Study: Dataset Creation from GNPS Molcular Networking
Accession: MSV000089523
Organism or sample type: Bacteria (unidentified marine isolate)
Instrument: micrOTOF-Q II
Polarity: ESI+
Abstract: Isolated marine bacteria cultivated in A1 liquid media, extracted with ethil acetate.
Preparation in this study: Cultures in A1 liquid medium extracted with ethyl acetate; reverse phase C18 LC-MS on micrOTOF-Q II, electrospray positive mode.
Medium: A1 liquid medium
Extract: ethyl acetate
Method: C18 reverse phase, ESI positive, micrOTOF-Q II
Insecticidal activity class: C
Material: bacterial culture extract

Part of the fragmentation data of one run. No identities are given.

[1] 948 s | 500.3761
[483.3412,100]
[117.0946,94]
[309.2193,52]
[291.2108,41]
[292.2129,39]
[349.2529,39]
[498.1956,36]
[412.2777,35]
[108.0796,31]
[107.0828,28]
[125.0766,28]
[356.1895,26]
[329.1053,26]
[277.0996,25]
[338.2529,24]
[310.2429,24]
[387.1833,22]
[398.3215,22]
[469.1763,21]
[370.1406,20]
[378.1527,20]
[339.1896,19]
[484.3660,19]
[446.3045,19]
[114.1051,19]
[350.2533,19]
[484.2484,19]
[366.2387,18]

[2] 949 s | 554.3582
[554.3535,100]
[552.2386,12]
[552.3590,10]
[267.1491,7]
[519.3089,7]
[537.3371,7]
[288.2912,7]
[501.3151,7]
[536.3604,6]
[502.3039,5]
[105.0662,5]
[538.3547,5]
[537.1898,5]
[538.2000,4]
[518.3018,4]
[387.2370,4]
[343.1295,4]
[288.1935,4]
[520.3058,4]
[157.1372,4]
[419.1402,3]
[339.1509,3]
[358.1484,3]
[395.1192,3]
[363.1163,3]
[402.2909,3]
[455.3831,3]
[503.3001,3]

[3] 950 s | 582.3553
[582.3483,100]
[564.3276,11]
[565.3649,8]
[394.3091,7]
[438.1522,5]
[580.3920,4]
[287.0880,4]
[280.2011,4]
[529.2976,4]
[331.2120,4]
[547.2971,4]
[308.1574,4]
[389.2314,3]
[339.1327,3]
[283.1608,3]
[286.1611,3]
[113.0257,3]
[134.0992,3]
[409.1671,3]
[279.1773,3]
[292.1770,3]
[490.2917,3]
[110.0754,3]
[303.1841,3]
[313.1045,3]
[274.1337,3]
[356.2942,3]
[534.1772,3]

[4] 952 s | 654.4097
[247.1055,100]
[304.1813,23]
[371.1578,19]
[372.2962,12]
[265.0956,12]
[373.2774,12]
[96.0815,11]
[408.3191,10]
[288.2792,9]
[305.1819,9]
[635.2154,8]
[248.1165,7]
[637.2811,7]
[284.1075,6]
[386.1243,6]
[130.0718,6]
[321.2459,6]
[320.0909,6]
[639.3388,6]
[343.1790,5]
[354.2893,5]
[389.1781,5]
[522.3383,5]
[337.2621,5]
[421.1537,5]
[343.0651,5]
[345.1016,5]
[432.2583,5]

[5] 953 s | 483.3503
[273.1186,100]
[465.2685,76]
[428.3212,75]
[430.2856,68]
[291.0741,66]
[279.1662,64]
[445.2861,63]
[481.2816,60]
[301.1118,59]
[270.0861,58]
[306.2084,56]
[286.0997,54]
[406.1108,53]
[338.2573,52]
[105.0710,50]
[269.1003,50]
[369.1218,47]
[447.3199,45]
[467.2430,45]
[322.1430,44]
[464.3374,44]
[427.2885,43]
[481.1462,43]
[121.0986,41]
[91.0464,41]
[450.2149,41]
[392.6580,40]
[292.2255,39]

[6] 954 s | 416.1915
[416.1941,100]
[275.1174,84]
[293.1282,47]
[130.0648,14]
[276.1240,14]
[263.1164,11]
[131.0549,10]
[399.1996,9]
[294.1198,9]
[118.0672,8]
[302.1001,8]
[382.2329,7]
[398.1870,7]
[400.1318,6]
[117.0602,6]
[257.1032,6]
[96.0762,5]
[268.0850,5]
[299.1948,5]
[414.2603,5]
[271.1509,5]
[94.0607,5]
[274.1252,5]
[132.0564,4]
[278.1058,4]
[273.0892,4]
[414.3762,4]
[136.0457,4]

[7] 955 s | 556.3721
[120.0457,100]
[132.0430,99]
[354.2820,63]
[372.2865,58]
[149.0636,37]
[554.3394,33]
[108.0736,21]
[408.3023,20]
[355.2838,18]
[305.1053,17]
[430.3249,17]
[536.3341,17]
[298.1198,16]
[386.2040,16]
[137.0696,15]
[537.2023,15]
[105.0314,15]
[274.1632,14]
[352.1797,14]
[431.1212,14]
[539.1923,13]
[390.2949,12]
[501.3185,12]
[502.3373,12]
[133.0490,11]
[398.3342,11]
[287.1848,11]
[409.1032,11]

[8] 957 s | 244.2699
[95.0771,100]
[91.0491,56]
[105.0779,55]
[98.0244,53]
[103.0499,49]
[100.0382,47]
[129.0659,46]
[95.0110,44]
[129.9957,39]
[164.0308,28]
[171.8908,22]
[120.0738,21]
[111.1142,19]
[121.0734,18]
[170.1772,18]
[177.8577,9]

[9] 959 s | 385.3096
[369.2325,100]
[368.2794,92]
[356.2007,79]
[355.0913,78]
[317.2290,77]
[291.2182,72]
[349.2877,72]
[146.0588,69]
[383.1986,66]
[367.1741,64]
[368.1702,56]
[349.1786,55]
[100.1085,52]
[272.2042,50]
[284.0975,50]
[308.1574,47]
[314.1740,47]
[370.2083,47]
[372.4400,47]
[366.1503,44]
[111.0816,43]
[97.0254,42]
[279.0945,42]
[301.1084,42]
[96.0729,41]
[106.0284,41]
[112.0927,41]
[323.1070,41]

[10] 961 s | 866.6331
[343.2921,100]
[344.3025,68]
[524.3647,36]
[525.3487,17]
[345.1365,16]
[506.3266,10]
[379.0803,8]
[546.3222,8]
[316.1372,8]
[333.1066,8]
[344.1283,8]
[507.3832,8]
[285.0735,7]
[526.3463,7]
[288.0522,7]
[592.2487,7]
[240.2377,7]
[323.1188,7]
[386.1620,6]
[444.1477,6]
[262.1129,6]
[282.2253,6]
[301.0646,6]
[314.1239,6]
[465.2650,6]
[257.1013,6]
[354.2858,6]
[480.2609,6]

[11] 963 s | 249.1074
[103.0518,100]
[130.0600,30]
[120.0434,16]
[104.0523,15]
[92.0453,7]
[131.0593,5]
[91.0501,3]

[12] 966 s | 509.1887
[509.1906,100]
[108.0802,21]
[421.1422,4]
[506.3429,2]
[261.0896,2]
[96.0708,2]
[109.0723,2]
[94.0585,1]
[354.2819,1]
[273.0966,1]
[491.3436,1]
[279.1312,1]
[361.1218,1]
[319.1086,1]
[332.0783,1]
[477.1811,1]
[282.0693,1]
[347.0995,1]
[272.0707,1]
[489.3277,1]
[496.2491,1]
[422.1452,1]
[328.1050,1]
[110.0616,1]
[507.1950,1]
[331.0968,1]
[277.0866,1]
[494.2219,1]

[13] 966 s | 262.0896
[126.0359,100]
[262.0901,63]
[99.0229,28]
[127.0396,12]
[97.0059,9]
[112.0215,8]
[113.0316,7]
[105.0637,7]
[107.0826,5]
[100.0781,4]
[100.0284,3]
[128.0316,3]
[98.0074,3]

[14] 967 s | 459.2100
[459.2072,100]
[386.3037,18]
[385.3094,10]
[404.3274,8]
[277.0800,7]
[273.1229,6]
[108.0862,5]
[315.1816,5]
[368.2999,5]
[300.0988,4]
[427.1189,4]
[443.1812,4]
[308.0636,4]
[324.0957,4]
[329.2601,4]
[281.0941,3]
[271.1297,3]
[387.2933,3]
[389.1632,3]
[403.3370,3]
[103.0516,3]
[131.0849,3]
[292.1615,3]
[86.0591,3]
[441.1693,3]
[120.0350,3]
[377.1347,3]
[457.2744,3]

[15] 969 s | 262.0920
[126.0360,100]
[262.0898,54]
[99.0233,29]
[127.0402,10]
[97.0082,9]
[113.0303,5]
[112.0225,5]
[128.0337,5]

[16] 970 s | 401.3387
[273.1219,100]
[399.3261,79]
[383.3372,78]
[271.1744,66]
[303.1651,62]
[399.1607,55]
[283.1145,46]
[285.2025,46]
[385.2791,46]
[132.0453,44]
[307.2007,42]
[349.3051,41]
[367.2307,41]
[289.1806,35]
[327.1974,31]
[383.2109,28]
[119.0848,28]
[272.1749,27]
[361.2443,27]
[341.1963,27]
[109.0655,25]
[121.0908,25]
[180.0688,25]
[108.0752,25]
[386.3007,25]
[399.7177,25]
[314.1245,24]
[287.1478,23]

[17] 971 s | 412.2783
[412.2776,100]
[410.3008,18]
[396.2271,12]
[379.1640,8]
[310.1144,7]
[313.1990,7]
[141.0979,7]
[298.1208,7]
[381.1606,6]
[338.1815,6]
[124.0538,6]
[378.0617,6]
[118.0607,6]
[256.1523,6]
[143.1036,6]
[381.3015,5]
[266.1730,5]
[395.2291,5]
[77.0228,5]
[354.2616,5]
[384.3912,5]
[292.1069,5]
[341.2564,5]
[326.0927,5]
[330.2447,5]
[351.2752,5]
[380.3375,5]
[268.0824,4]

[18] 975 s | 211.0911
[115.0532,100]
[140.0482,24]
[116.0550,14]
[169.0760,9]
[141.0552,7]
[211.0885,5]
[168.0670,5]
[139.0530,5]
[142.0613,4]
[113.0387,4]
[167.0656,3]

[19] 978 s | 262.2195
[105.0685,100]
[100.0728,77]
[107.0836,64]
[121.0989,49]
[119.0846,42]
[91.0496,36]
[95.0821,27]
[93.0642,26]
[149.1328,25]
[109.1006,23]
[147.1151,20]
[103.0504,15]
[106.0727,14]
[135.1119,13]
[133.0990,12]
[114.0900,12]
[117.0679,11]
[122.1031,8]
[108.0893,7]
[120.0836,7]
[126.0906,7]
[101.0762,7]
[115.0567,7]
[131.0873,7]
[92.0531,6]
[145.0977,6]
[111.0798,5]
[128.0623,5]

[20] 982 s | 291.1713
[291.1678,100]
[289.2882,19]
[275.1907,17]
[289.0988,10]
[276.1934,7]
[105.0699,4]
[104.0505,3]
[110.0742,2]
[274.1737,2]
[152.0382,2]
[151.0215,2]
[284.1374,2]
[192.0424,2]
[258.1668,2]
[275.0762,2]
[277.1136,2]
[277.2184,2]
[130.0707,2]
[91.0175,2]
[116.0449,2]
[273.1742,2]
[193.0398,1]
[264.1890,1]
[288.2668,1]
[121.0752,1]
[266.8584,1]

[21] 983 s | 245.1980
[105.0692,100]
[91.0473,66]
[120.1291,37]
[243.1777,36]
[93.0618,34]
[104.0549,32]
[117.0673,31]
[133.0914,30]
[166.0846,29]
[137.0145,28]
[131.0770,26]
[137.9199,23]
[141.0888,21]
[107.0770,20]
[119.0818,19]
[111.0788,18]
[146.0471,11]
[67.0202,7]
[91.1256,4]

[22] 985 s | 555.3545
[357.2775,100]
[108.0804,62]
[555.3600,30]
[302.2071,29]
[358.2728,16]
[107.0859,15]
[339.2639,12]
[553.3018,11]
[539.1923,9]
[95.0770,8]
[433.0906,8]
[523.3683,7]
[537.3209,7]
[109.1054,6]
[434.1011,6]
[518.2806,6]
[536.3446,6]
[343.1443,6]
[340.2743,6]
[483.3108,6]
[371.2302,6]
[275.1947,5]
[287.1034,5]
[309.1201,5]
[502.2862,5]
[275.1132,5]
[105.0659,5]
[101.0595,5]

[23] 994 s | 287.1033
[287.1017,100]
[269.0861,15]
[94.0679,8]
[121.0191,8]
[109.1041,8]
[240.8885,7]
[285.1547,7]
[260.1269,7]
[96.0771,6]
[151.0169,6]
[177.0062,6]
[108.0309,6]
[254.1762,6]
[144.0877,6]
[192.0349,6]
[119.0974,6]
[254.0688,6]
[105.0664,5]
[93.0191,5]
[121.0955,5]
[259.0816,5]
[271.1808,5]
[255.0823,4]
[103.0512,4]
[272.1815,4]
[268.2551,4]
[276.9449,4]
[267.8579,3]

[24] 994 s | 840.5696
[432.2765,100]
[431.2715,79]
[433.2827,56]
[840.5648,24]
[434.2719,16]
[435.1612,6]
[335.2452,5]
[435.2544,4]
[434.4173,4]
[473.3185,4]
[390.2306,4]
[418.2883,3]

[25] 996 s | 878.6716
[863.6472,100]
[471.3893,95]
[862.6461,85]
[382.3207,81]
[381.3160,70]
[418.3366,64]
[470.3790,63]
[364.3095,51]
[400.3233,49]
[355.2637,48]
[356.2667,43]
[417.3317,41]
[454.3595,38]
[399.3283,32]
[363.3080,29]
[383.3225,28]
[427.3246,23]
[373.2692,22]
[374.2741,22]
[357.2654,21]
[864.6504,20]
[365.3110,19]
[455.3593,19]
[472.3954,17]
[436.3530,15]
[426.3193,15]
[401.3441,14]
[475.3288,14]

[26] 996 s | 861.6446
[381.3138,100]
[400.3268,83]
[382.3188,73]
[418.3394,60]
[399.3226,56]
[417.3365,47]
[364.3070,44]
[363.3096,40]
[109.0976,21]
[271.1993,19]
[355.2755,18]
[383.3250,17]
[826.6322,16]
[454.3706,15]
[356.2670,14]
[453.3358,14]
[373.2798,13]
[401.3332,11]
[844.6496,10]
[419.3433,10]
[436.3510,7]
[827.6520,7]
[808.6146,6]
[365.3143,6]
[309.2439,6]
[456.2084,6]
[455.2156,6]
[95.0648,5]

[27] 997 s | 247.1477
[247.1439,100]
[107.0367,53]
[136.0385,27]
[108.0353,25]
[131.0430,21]
[91.0449,16]
[111.0688,14]
[177.0439,13]
[92.0437,13]
[133.0637,13]
[134.0528,11]
[129.0587,11]
[115.0621,10]
[99.0789,10]
[118.0399,10]
[130.0538,10]
[125.0462,9]
[189.0640,9]
[113.0087,8]
[104.0527,8]
[116.0632,8]
[138.0491,8]
[139.1224,8]
[146.0576,8]
[148.0712,7]
[221.0660,7]
[120.0948,5]
[124.0586,5]

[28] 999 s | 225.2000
[100.1059,100]
[143.1102,42]
[101.1160,27]
[93.0596,26]
[115.0480,26]
[128.0480,25]
[120.0402,19]
[113.0504,18]
[103.0476,16]
[123.1586,11]
[95.8981,10]
[96.0351,6]
[108.0233,6]

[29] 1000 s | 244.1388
[115.0541,100]
[129.0685,94]
[128.0590,93]
[130.0734,26]
[116.0573,25]
[141.0659,24]
[156.0831,23]
[117.0597,15]
[103.0495,14]
[212.1062,14]
[155.0569,13]
[104.0499,11]
[142.0703,10]
[169.0793,7]
[131.0747,7]
[105.0427,6]
[143.0725,6]
[157.0838,6]
[170.0900,5]
[107.0382,5]
[184.0966,5]
[153.0750,4]
[154.0807,4]
[118.0726,4]
[102.0502,4]
[136.0096,4]
[152.0571,4]
[124.0796,4]

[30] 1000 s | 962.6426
[555.3579,100]
[554.3568,92]
[556.3679,32]
[537.3437,22]
[538.3286,17]
[558.2365,14]
[520.3567,9]
[557.3795,8]
[536.3583,8]
[539.3505,6]
[555.0062,5]
[430.2866,4]
[357.1065,4]
[374.3704,4]
[559.2476,4]
[557.2169,3]
[438.2227,3]
[508.6152,3]
[522.1954,3]
[294.0889,3]
[519.3335,3]
[302.2224,3]
[347.1794,3]
[466.2752,3]
[516.1549,3]
